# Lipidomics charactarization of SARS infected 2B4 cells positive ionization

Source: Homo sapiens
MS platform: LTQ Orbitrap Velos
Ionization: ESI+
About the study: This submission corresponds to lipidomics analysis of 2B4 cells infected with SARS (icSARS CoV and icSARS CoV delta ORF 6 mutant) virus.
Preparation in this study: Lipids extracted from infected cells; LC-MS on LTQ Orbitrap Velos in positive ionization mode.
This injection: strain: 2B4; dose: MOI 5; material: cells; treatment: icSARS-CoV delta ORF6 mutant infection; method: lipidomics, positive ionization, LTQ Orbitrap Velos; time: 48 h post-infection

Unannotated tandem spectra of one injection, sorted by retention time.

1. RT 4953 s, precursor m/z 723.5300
+++ (above 30% of base peak): 599.5579
++ (10-30%): 364.3905, 625.6134, 664.5379, 706.4809
+ (below 10%): 249.1136, 365.3875, 608.5106, 663.6365, 705.4684

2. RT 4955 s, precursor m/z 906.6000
+++ (above 30% of base peak): 605.5275, 606.7551, 607.6257, 821.5756, 889.8641
++ (10-30%): 577.5369, 631.6740, 632.6529, 633.6447, 646.5662

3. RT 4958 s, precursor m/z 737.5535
+++ (above 30% of base peak): 263.2903, 719.7525
++ (10-30%): 475.2605, 583.6058, 591.5785, 592.6921, 597.5499, 601.6641, 611.4930, 663.4927

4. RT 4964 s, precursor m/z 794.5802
+++ (above 30% of base peak): 183.9599, 523.5313, 549.5550, 653.5779, 735.6185
++ (10-30%): 495.5092, 509.5507, 521.5249, 577.6228, 777.6591

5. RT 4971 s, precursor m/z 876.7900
+++ (above 30% of base peak): 577.5599, 603.5637
++ (10-30%): 859.8882
+ (below 10%): 575.6085, 576.5883, 605.5980

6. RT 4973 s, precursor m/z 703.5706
+++ (above 30% of base peak): 184.0374
++ (10-30%): 364.2821, 365.3346, 685.5753
+ (below 10%): 184.9048, 339.2124, 340.3579, 605.6821, 695.5878

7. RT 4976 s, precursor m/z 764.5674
+++ (above 30% of base peak): 623.6383
++ (10-30%): 184.0642, 378.2915, 493.5005, 547.6249, 579.6959, 746.7790
+ (below 10%): 185.1674, 705.6741, 747.6221

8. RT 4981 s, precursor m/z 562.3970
+++ (above 30% of base peak): 544.6424
++ (10-30%): 175.1730, 279.2882, 280.2601, 475.3908, 492.6703, 506.2726, 526.7877, 537.0766
+ (below 10%): 527.4194

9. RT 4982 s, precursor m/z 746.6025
+++ (above 30% of base peak): 184.0058, 605.5870
++ (10-30%): 703.5281
+ (below 10%): 185.0498, 603.7133, 606.4055, 704.5521, 729.6243

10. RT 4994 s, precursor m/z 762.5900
+++ (above 30% of base peak): 184.0193
++ (10-30%): 185.0115, 186.0969, 577.5658
+ (below 10%): 378.3812, 498.4795, 506.3825, 621.5946, 719.6389, 745.7823

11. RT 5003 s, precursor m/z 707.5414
+++ (above 30% of base peak): 183.9884
++ (10-30%): 185.0104, 592.4046
+ (below 10%): 185.9868, 411.9224, 437.3576, 561.5977, 580.3971, 655.6035, 689.7465

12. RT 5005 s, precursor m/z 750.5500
+++ (above 30% of base peak): 364.2495, 387.2625, 390.2565, 392.3582, 732.5349
++ (10-30%): 361.2948, 365.2195, 609.5454
+ (below 10%): 184.0536, 626.6010

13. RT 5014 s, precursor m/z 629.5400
+++ (above 30% of base peak): 341.2725, 342.2780
++ (10-30%): 343.2735, 345.2244
+ (below 10%): 175.1429, 267.2115, 271.2082, 289.2686, 611.5626, 612.6201

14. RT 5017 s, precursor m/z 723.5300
+++ (above 30% of base peak): 599.5689
++ (10-30%): 365.3209, 664.6224, 706.6316
+ (below 10%): 364.3960, 577.4572, 597.6942, 625.6713, 705.9741, 714.7600

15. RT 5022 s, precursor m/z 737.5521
+++ (above 30% of base peak): 263.3115
++ (10-30%): 301.2256, 475.3024, 583.6547, 591.7505, 613.5542, 663.3746, 719.2072, 719.8677, 720.7590

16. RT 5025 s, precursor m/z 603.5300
+++ (above 30% of base peak): 265.1979, 603.5383
++ (10-30%): 247.2245, 321.3136, 341.3499, 529.4700
+ (below 10%): 263.3237, 266.2271, 319.3220, 547.4775

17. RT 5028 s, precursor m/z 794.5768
+++ (above 30% of base peak): 184.0437, 523.5537, 549.4792, 653.6188, 735.6013, 794.5818
++ (10-30%): 495.4375, 521.5504, 535.5804, 777.5179

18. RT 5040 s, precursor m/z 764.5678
+++ (above 30% of base peak): 378.3492, 623.5660
++ (10-30%): 184.0861, 346.1432, 493.5053, 521.4672, 547.4345, 640.6796, 705.5751, 746.5952

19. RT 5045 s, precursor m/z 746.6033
+++ (above 30% of base peak): 184.0268, 605.5838
++ (10-30%): 703.5714
+ (below 10%): 603.7050, 704.5242

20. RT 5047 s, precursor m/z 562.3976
+++ (above 30% of base peak): 475.3654, 502.9460, 544.6700, 545.5386
++ (10-30%): 135.0824, 205.2552, 251.2549, 279.1956, 387.2606, 527.4382

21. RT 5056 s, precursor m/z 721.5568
+++ (above 30% of base peak): 184.0714, 595.3305, 606.4766, 704.5063
++ (10-30%): 185.0204, 596.3558, 597.6743, 661.4937
+ (below 10%): 469.2350, 605.5523

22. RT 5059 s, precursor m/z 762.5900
+++ (above 30% of base peak): 184.0021
++ (10-30%): 185.0224, 186.0656, 577.6516
+ (below 10%): 378.3320, 621.7881, 744.5072, 745.4204

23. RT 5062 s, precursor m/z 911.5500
+++ (above 30% of base peak): 282.9460, 651.5385
++ (10-30%): 629.6210
+ (below 10%): 284.0345, 627.4600, 649.6207, 650.6044, 652.5836, 669.7000

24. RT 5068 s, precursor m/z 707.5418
+++ (above 30% of base peak): 184.0185
++ (10-30%): 185.1181, 592.4312
+ (below 10%): 186.1994, 453.4023, 580.4777, 588.0996, 645.4777, 665.6572, 689.6978

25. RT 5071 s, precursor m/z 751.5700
+++ (above 30% of base peak): 364.2641, 365.2571, 387.4718, 390.2684, 391.3387, 392.3826, 627.5485, 733.6309
++ (10-30%): 388.3871, 610.4828

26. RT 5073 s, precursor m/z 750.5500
+++ (above 30% of base peak): 364.3070, 387.3411, 390.2550, 392.4039
++ (10-30%): 359.2631, 361.3146, 609.5957, 732.6066
+ (below 10%): 365.3016, 626.7316

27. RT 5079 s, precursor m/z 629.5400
+++ (above 30% of base peak): 341.2841, 342.2830
++ (10-30%): 343.3033, 345.2551
+ (below 10%): 173.2000, 189.1297, 267.2959, 271.3005, 289.2967, 555.5693

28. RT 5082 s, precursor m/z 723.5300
+++ (above 30% of base peak): 599.5342
++ (10-30%): 664.4852, 705.6584, 706.5337
+ (below 10%): 364.3787, 365.3063, 577.7051, 597.4271, 625.6193, 663.4231

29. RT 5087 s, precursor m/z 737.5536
+++ (above 30% of base peak): 263.2032, 613.6494
++ (10-30%): 319.3278, 379.4485, 459.3895, 475.2328, 597.5084, 601.4495, 719.5866, 720.8791

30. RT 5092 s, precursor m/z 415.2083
+++ (above 30% of base peak): 119.0595
++ (10-30%): 126.9984, 295.0837
+ (below 10%): 91.1084, 117.0905, 133.0095, 247.1123, 277.0960, 279.1476, 397.3687

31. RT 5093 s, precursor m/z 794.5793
+++ (above 30% of base peak): 184.0735, 521.5514, 523.5936, 549.6201, 653.6824, 735.5792
++ (10-30%): 459.2503, 495.4848, 537.6373, 777.6042

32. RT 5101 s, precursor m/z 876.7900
+++ (above 30% of base peak): 577.5063, 603.5770
++ (10-30%): 859.7759
+ (below 10%): 575.5139, 578.5848, 605.6467

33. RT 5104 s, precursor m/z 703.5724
+++ (above 30% of base peak): 184.0365
++ (10-30%): 364.2753, 365.3671, 685.6130
+ (below 10%): 339.3539, 340.3285, 569.2560, 605.6256, 695.0463

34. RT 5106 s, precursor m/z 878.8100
+++ (above 30% of base peak): 577.5449, 578.5893, 579.5630, 605.5788
++ (10-30%): 551.6061, 861.8033
+ (below 10%): 604.6118, 761.6172, 793.6046, 819.7055

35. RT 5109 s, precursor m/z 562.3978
+++ (above 30% of base peak): 249.2104, 280.2317, 283.3228, 325.2407, 461.2708, 475.0958, 543.9481, 544.6718, 545.5410, 553.3903

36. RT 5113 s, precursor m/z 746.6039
+++ (above 30% of base peak): 184.0142, 605.5759
++ (10-30%): 703.5184
+ (below 10%): 185.0066, 704.6277, 728.2927, 729.4786

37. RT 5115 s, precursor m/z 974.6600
+++ (above 30% of base peak): 591.6260, 619.7955, 627.4982, 655.6426, 701.8822, 838.6551, 876.6099, 915.8877, 939.7050, 956.5865

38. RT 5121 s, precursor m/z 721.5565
+++ (above 30% of base peak): 184.0619, 595.4890, 606.4771, 661.5607
++ (10-30%): 185.0509, 597.5757, 704.5031
+ (below 10%): 343.0644, 482.4272, 593.1016

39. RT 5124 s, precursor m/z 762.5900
+++ (above 30% of base peak): 184.0105, 185.0702
++ (10-30%): 186.0972, 577.5366
+ (below 10%): 378.3417, 385.3278, 475.3933, 507.0150, 621.6127, 744.6594

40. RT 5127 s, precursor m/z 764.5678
+++ (above 30% of base peak): 623.6210
++ (10-30%): 493.4359, 579.5310
+ (below 10%): 184.1366, 378.3513, 521.6051, 605.5834, 705.5847, 746.6957, 747.7253

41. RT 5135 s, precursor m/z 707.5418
+++ (above 30% of base peak): 184.0316
++ (10-30%): 185.0399, 592.3926, 690.1774
+ (below 10%): 454.3828, 575.5161, 581.4513, 647.4091, 688.9858, 690.9687

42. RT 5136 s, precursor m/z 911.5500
+++ (above 30% of base peak): 651.6018
++ (10-30%): 282.9744, 629.6336, 650.5801
+ (below 10%): 284.0723, 626.5945, 627.5067, 649.6392, 669.6108, 852.2006

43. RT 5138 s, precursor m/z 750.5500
+++ (above 30% of base peak): 364.3464, 387.3431, 390.3610, 732.6173
++ (10-30%): 359.2260, 361.3266, 365.3510, 392.3400, 609.6108
+ (below 10%): 626.7393

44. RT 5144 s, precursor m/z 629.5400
+++ (above 30% of base peak): 341.2804, 342.2976
++ (10-30%): 343.3152, 345.2747
+ (below 10%): 163.1493, 201.1863, 267.2107, 271.1796, 289.2879, 611.6021

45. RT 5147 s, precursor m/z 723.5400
+++ (above 30% of base peak): 599.5417
++ (10-30%): 664.5955, 706.5605
+ (below 10%): 249.1591, 364.3040, 365.2938, 577.5975, 600.6177, 694.7771, 705.8784

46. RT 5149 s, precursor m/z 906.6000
+++ (above 30% of base peak): 605.6545, 607.6267, 821.6984, 889.7122
++ (10-30%): 577.4876, 579.5485, 604.6088, 606.6656, 633.7227, 646.6025

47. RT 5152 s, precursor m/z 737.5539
+++ (above 30% of base peak): 263.2776
++ (10-30%): 184.1189, 186.0490, 613.5947, 720.0582, 721.0622
+ (below 10%): 519.3459, 596.7429, 663.8799, 719.4451

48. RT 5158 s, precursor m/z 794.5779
+++ (above 30% of base peak): 184.0222, 521.5814, 523.5545, 549.5242, 653.6498, 735.6676, 794.5876
++ (10-30%): 459.3652, 537.6413, 777.7826

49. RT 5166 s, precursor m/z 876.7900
+++ (above 30% of base peak): 577.5279, 603.5648
++ (10-30%): 859.8145
+ (below 10%): 575.6560, 579.5841, 602.7037, 605.6348

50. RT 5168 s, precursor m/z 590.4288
+++ (above 30% of base peak): 573.4382
+ (below 10%): 251.1467, 256.2337, 265.3320, 313.2502, 530.4850, 549.4606, 555.7557, 572.7231, 581.5387

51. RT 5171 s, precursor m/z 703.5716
+++ (above 30% of base peak): 184.0131
++ (10-30%): 364.2758, 365.3596, 685.5618
+ (below 10%): 185.1177, 340.3810, 605.6196, 686.6594

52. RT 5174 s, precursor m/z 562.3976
+++ (above 30% of base peak): 279.3064, 544.5037
++ (10-30%): 164.1760, 262.9769, 399.2886, 490.2785, 502.4156, 520.4884, 545.4666, 553.9765

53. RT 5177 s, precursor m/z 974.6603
+++ (above 30% of base peak): 605.5684, 627.6367, 655.7482, 690.4484, 838.7531, 843.4600
++ (10-30%): 293.2723, 661.7250, 732.5128, 884.3004

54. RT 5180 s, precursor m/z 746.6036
+++ (above 30% of base peak): 184.0269, 605.5935
++ (10-30%): 703.5220
+ (below 10%): 184.8428, 728.0582, 728.6664, 729.6259

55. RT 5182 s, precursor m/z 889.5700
+++ (above 30% of base peak): 282.9395, 604.6813, 629.6688, 758.6290
++ (10-30%): 505.2722, 590.6135, 605.6606, 607.6456, 772.8099, 871.6302

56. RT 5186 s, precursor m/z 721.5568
+++ (above 30% of base peak): 184.0680, 595.3205, 606.4982, 661.5430
++ (10-30%): 185.0490, 580.5267, 596.3224, 597.5612, 704.4689
+ (below 10%): 469.2565

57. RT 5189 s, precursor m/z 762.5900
+++ (above 30% of base peak): 184.0156, 577.5684
++ (10-30%): 185.0722
+ (below 10%): 186.0348, 378.4185, 505.3489, 621.4932, 719.5291, 744.4368, 745.3956

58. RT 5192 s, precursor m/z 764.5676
+++ (above 30% of base peak): 184.0275, 623.5454
++ (10-30%): 378.2665, 387.3929, 493.4495, 521.5618, 705.4629, 746.7285, 755.7203
+ (below 10%): 721.6635

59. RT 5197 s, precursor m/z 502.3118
+++ (above 30% of base peak): 485.3299
++ (10-30%): 361.3153, 484.4193
+ (below 10%): 264.1687, 361.9973, 415.2151, 459.3361, 466.2755, 471.2580, 493.9402

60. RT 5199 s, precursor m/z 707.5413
+++ (above 30% of base peak): 183.9937
++ (10-30%): 184.9592, 561.5873
+ (below 10%): 423.4129, 592.5021, 607.6683, 647.9854, 681.5154, 689.1423, 690.3694

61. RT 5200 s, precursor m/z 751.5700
+++ (above 30% of base peak): 364.3096, 365.2377, 387.3120, 388.3074, 390.2911, 391.3062, 627.6209, 708.6823, 733.6263
++ (10-30%): 328.0284

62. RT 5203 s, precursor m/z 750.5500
+++ (above 30% of base peak): 364.2387, 387.2575, 390.2595, 732.5999
++ (10-30%): 361.3297, 392.3572, 609.6336
+ (below 10%): 359.3009, 365.3891, 626.6911

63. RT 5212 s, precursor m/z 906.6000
+++ (above 30% of base peak): 605.6146, 607.6159, 646.5824, 821.6948, 847.8250, 889.9557, 897.9930
++ (10-30%): 287.0416, 288.0244, 606.7175

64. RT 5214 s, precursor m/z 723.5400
+++ (above 30% of base peak): 599.5261, 723.5475
++ (10-30%): 364.2826, 608.6110, 664.5677
+ (below 10%): 266.3007, 365.4326, 577.5090, 597.5133, 705.6445

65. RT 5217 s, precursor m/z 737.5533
+++ (above 30% of base peak): 263.2379, 601.4564, 613.6559, 663.6799
++ (10-30%): 185.0284, 475.2570, 519.3162, 545.5054, 591.6558, 719.6495

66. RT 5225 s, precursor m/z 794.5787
+++ (above 30% of base peak): 184.0343, 521.5323, 523.5115, 549.6109, 653.5887, 735.6081
++ (10-30%): 457.3367, 537.5688, 614.6974, 777.6424

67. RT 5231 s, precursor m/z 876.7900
+++ (above 30% of base peak): 577.5333, 603.5474
++ (10-30%): 859.8121
+ (below 10%): 575.6003, 579.6145, 605.6102

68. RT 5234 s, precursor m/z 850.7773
+++ (above 30% of base peak): 551.5403, 577.5670
++ (10-30%): 579.5852
+ (below 10%): 549.5715, 550.6548, 563.4639, 578.6307, 605.6835, 651.6284, 833.8019

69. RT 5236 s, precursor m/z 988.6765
+++ (above 30% of base peak): 577.7331, 603.4518, 605.6296, 689.7847, 903.5350
++ (10-30%): 690.5858, 706.6582, 715.5948, 796.5260, 972.0208

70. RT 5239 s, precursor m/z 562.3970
+++ (above 30% of base peak): 254.8733, 279.2729, 428.6853, 544.4727
++ (10-30%): 150.0976, 333.3317, 464.4400, 475.4009, 494.3579, 553.9214

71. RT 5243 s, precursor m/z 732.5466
+++ (above 30% of base peak): 184.0038
++ (10-30%): 591.5891
+ (below 10%): 714.1171, 714.9182, 715.6397

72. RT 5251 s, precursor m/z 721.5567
+++ (above 30% of base peak): 184.0819, 595.4164, 597.5215, 606.3704, 661.6149, 704.5002
++ (10-30%): 580.6423, 703.4807, 712.3011
+ (below 10%): 705.3365

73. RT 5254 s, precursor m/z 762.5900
+++ (above 30% of base peak): 184.0087, 185.0682, 577.5133
++ (10-30%): 186.0147, 621.6091
+ (below 10%): 378.2503, 578.2696, 719.6537, 744.7805, 745.5789

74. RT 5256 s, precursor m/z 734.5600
+++ (above 30% of base peak): 184.0119
+ (below 10%): 184.9718, 478.3880, 593.6219, 595.4727, 716.5144, 717.5634, 720.2030, 726.0503

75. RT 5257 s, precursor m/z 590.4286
+++ (above 30% of base peak): 573.4546
++ (10-30%): 530.1989, 572.4695
+ (below 10%): 247.2737, 263.2029, 265.2348, 307.3705, 333.3011, 476.4095, 504.2328

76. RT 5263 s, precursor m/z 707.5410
+++ (above 30% of base peak): 184.0073
++ (10-30%): 185.1014
+ (below 10%): 185.9745, 485.5119, 581.6965, 583.6633, 592.4879, 687.8452, 689.5548, 690.5632

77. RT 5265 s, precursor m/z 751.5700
+++ (above 30% of base peak): 364.2221, 365.3381, 387.3224, 388.3103, 390.3687, 391.3972, 393.3256, 610.6782, 627.5886, 733.6492

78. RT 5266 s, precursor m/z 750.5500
+++ (above 30% of base peak): 364.2172, 387.2501, 390.3759, 392.3082, 732.6338
++ (10-30%): 361.3706, 609.8666, 626.6061, 707.5306
+ (below 10%): 623.5436

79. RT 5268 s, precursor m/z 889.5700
+++ (above 30% of base peak): 283.0662, 505.2843, 589.5594, 604.6123, 629.5209, 758.6229, 871.7539
++ (10-30%): 607.7070, 628.5505, 872.8430

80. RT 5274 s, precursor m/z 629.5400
+++ (above 30% of base peak): 341.2851, 342.2951
++ (10-30%): 271.1967, 343.2960, 345.2587
+ (below 10%): 159.0898, 201.2150, 267.3165, 289.2783, 555.4946

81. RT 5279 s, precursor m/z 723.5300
+++ (above 30% of base peak): 599.6192
++ (10-30%): 364.3081, 365.3576, 597.5317, 608.4816, 625.6569, 663.5034, 664.5581, 705.6782, 706.5280

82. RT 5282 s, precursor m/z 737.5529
+++ (above 30% of base peak): 263.2714, 719.7012
++ (10-30%): 265.2902, 475.3912, 583.7685, 601.7341, 613.7058, 625.5344, 663.6177, 720.6308

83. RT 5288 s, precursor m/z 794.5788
+++ (above 30% of base peak): 183.9732, 521.4840, 523.5372, 549.3624, 653.6440, 735.5883, 777.6746
++ (10-30%): 457.2992, 495.5148, 535.4988

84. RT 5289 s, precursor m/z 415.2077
+++ (above 30% of base peak): 119.0587
++ (10-30%): 126.9828, 295.1456
+ (below 10%): 91.1146, 117.1475, 133.0086, 247.1260, 277.1486, 326.3658, 397.2666

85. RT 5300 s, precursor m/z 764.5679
+++ (above 30% of base peak): 579.6030, 623.5907
++ (10-30%): 184.0516, 378.4209, 387.4704, 465.5269, 493.4775, 705.5017, 721.5692, 746.6635

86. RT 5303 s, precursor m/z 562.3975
+++ (above 30% of base peak): 544.3949, 545.3827
++ (10-30%): 235.2899, 255.1712, 256.2925, 263.0042, 325.2813, 371.2614, 535.0542, 553.7310

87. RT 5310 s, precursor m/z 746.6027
+++ (above 30% of base peak): 184.0472, 605.5863
++ (10-30%): 703.5839
+ (below 10%): 704.5850, 729.6729

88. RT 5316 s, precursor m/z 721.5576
+++ (above 30% of base peak): 183.9884, 595.4786, 606.4333, 704.5804
++ (10-30%): 184.9566, 469.2117, 597.7656, 661.5651, 703.7284
+ (below 10%): 706.7687

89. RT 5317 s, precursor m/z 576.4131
+++ (above 30% of base peak): 237.1611, 238.0141, 265.2238, 321.3509, 534.6729, 558.5471, 559.3526, 567.9849
++ (10-30%): 135.0015, 489.2757

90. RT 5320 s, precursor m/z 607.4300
+++ (above 30% of base peak): 266.2493, 551.3527
++ (10-30%): 265.2470, 267.2578, 268.2847, 322.2782, 495.3534, 532.4634, 598.7893
+ (below 10%): 249.2753

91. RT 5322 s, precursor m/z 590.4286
+++ (above 30% of base peak): 573.4963
++ (10-30%): 530.3358, 572.8670
+ (below 10%): 255.3079, 363.3008, 503.5400, 531.5014, 555.5929, 571.6547, 581.9780

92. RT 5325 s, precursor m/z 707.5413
+++ (above 30% of base peak): 184.0020
++ (10-30%): 185.0580
+ (below 10%): 566.7626, 581.4510, 590.8684, 592.6267, 593.8955, 609.7835, 618.5757, 664.5120

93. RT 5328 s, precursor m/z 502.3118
+++ (above 30% of base peak): 485.2641
++ (10-30%): 361.3846
+ (below 10%): 280.2831, 389.9399, 415.3954, 417.2003, 441.1968, 446.0956, 467.4326, 485.9093

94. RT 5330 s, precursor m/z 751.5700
+++ (above 30% of base peak): 364.2750, 365.2878, 387.3500, 390.3461, 391.4330, 627.6320, 733.7103
++ (10-30%): 361.3786, 362.3968, 610.4563

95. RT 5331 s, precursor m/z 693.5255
+++ (above 30% of base peak): 173.1045, 184.0926, 299.2945, 335.3562, 407.4557, 551.5715, 637.3633, 649.5267, 675.5883, 685.7208

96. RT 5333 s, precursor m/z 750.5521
+++ (above 30% of base peak): 364.2300, 387.3306, 390.2466, 732.6160
++ (10-30%): 359.3040, 361.3914, 392.3317, 609.6486
+ (below 10%): 184.2025, 626.7070

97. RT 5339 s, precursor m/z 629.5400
+++ (above 30% of base peak): 341.2742, 342.3354
++ (10-30%): 289.3000, 343.2597, 345.2866
+ (below 10%): 267.2680, 271.2263, 346.2989, 555.5833, 612.5395

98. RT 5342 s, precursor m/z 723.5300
+++ (above 30% of base peak): 599.5559
++ (10-30%): 364.3565, 664.5729, 705.9143, 706.6519
+ (below 10%): 270.1268, 365.3963, 577.7308, 608.6744, 625.5281

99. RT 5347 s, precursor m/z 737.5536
+++ (above 30% of base peak): 263.1844, 475.2991, 601.5001, 613.6387, 719.8275
++ (10-30%): 473.3356, 591.6289, 663.8133, 667.3475, 720.6076

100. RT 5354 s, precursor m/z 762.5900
+++ (above 30% of base peak): 184.0241, 577.6204
++ (10-30%): 185.0298, 186.1057
+ (below 10%): 378.3088, 475.4308, 595.5132, 621.5430, 744.6168, 745.7683

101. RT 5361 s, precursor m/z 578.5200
+++ (above 30% of base peak): 578.5148
++ (10-30%): 239.2382, 265.2967, 266.2703
+ (below 10%): 134.9871, 240.2233, 322.3138, 504.4754, 560.5422, 561.5184

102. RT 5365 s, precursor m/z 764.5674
+++ (above 30% of base peak): 623.6423, 746.7351
++ (10-30%): 184.0168, 186.0253, 378.3206, 387.3790, 493.4884, 579.6271, 705.6837, 739.6058

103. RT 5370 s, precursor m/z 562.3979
+++ (above 30% of base peak): 503.0451, 526.5152, 544.7961, 545.6904, 554.6016
++ (10-30%): 338.2811, 340.3408, 418.5053, 485.4396, 506.7155

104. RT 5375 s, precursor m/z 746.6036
+++ (above 30% of base peak): 184.0458, 605.5598
++ (10-30%): 703.5214
+ (below 10%): 606.6175, 686.3055, 704.7036, 728.1545, 729.5172

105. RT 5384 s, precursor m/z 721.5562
+++ (above 30% of base peak): 184.0854, 595.4102, 597.5013, 606.4618, 704.5418
++ (10-30%): 185.1126, 580.6170, 661.5432, 703.7529
+ (below 10%): 596.4003

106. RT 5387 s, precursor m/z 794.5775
+++ (above 30% of base peak): 183.9784, 521.4617, 523.5728, 549.5538, 653.5325, 735.6046
++ (10-30%): 495.4726, 535.5754, 577.6365, 777.5458

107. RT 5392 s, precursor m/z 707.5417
+++ (above 30% of base peak): 184.0460
++ (10-30%): 185.0889
+ (below 10%): 186.1300, 479.3640, 561.5633, 581.3650, 592.4680, 644.4122, 672.4915, 689.7030

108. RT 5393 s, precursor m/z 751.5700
+++ (above 30% of base peak): 364.2836, 365.3119, 388.4368, 390.4214, 391.3882, 392.3165, 627.6046, 733.5689
++ (10-30%): 277.2727, 645.2165

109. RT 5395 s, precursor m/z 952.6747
+++ (above 30% of base peak): 603.5497, 605.6108, 653.6661, 867.7670, 935.7720
++ (10-30%): 607.7850, 648.6334, 651.4235, 656.7977, 696.8590

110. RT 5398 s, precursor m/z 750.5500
+++ (above 30% of base peak): 364.2551, 387.3774, 390.3356, 732.6009
++ (10-30%): 361.3653, 392.2814, 609.5300
+ (below 10%): 365.3179, 626.5524, 733.7177

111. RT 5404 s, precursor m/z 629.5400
+++ (above 30% of base peak): 341.2923
++ (10-30%): 342.2666, 343.3073, 345.3238
+ (below 10%): 163.0394, 205.1849, 267.2711, 271.2308, 289.2545, 612.5311

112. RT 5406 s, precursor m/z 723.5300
+++ (above 30% of base peak): 599.5327
++ (10-30%): 364.2632, 597.4899, 625.6111, 664.5583, 706.6240
+ (below 10%): 365.3621, 608.4944, 680.6143, 705.7714

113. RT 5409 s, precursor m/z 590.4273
+++ (above 30% of base peak): 573.3156
++ (10-30%): 572.0558
+ (below 10%): 279.3026, 335.3328, 340.3331, 447.3030, 529.5330, 537.4512, 547.2403, 548.4861
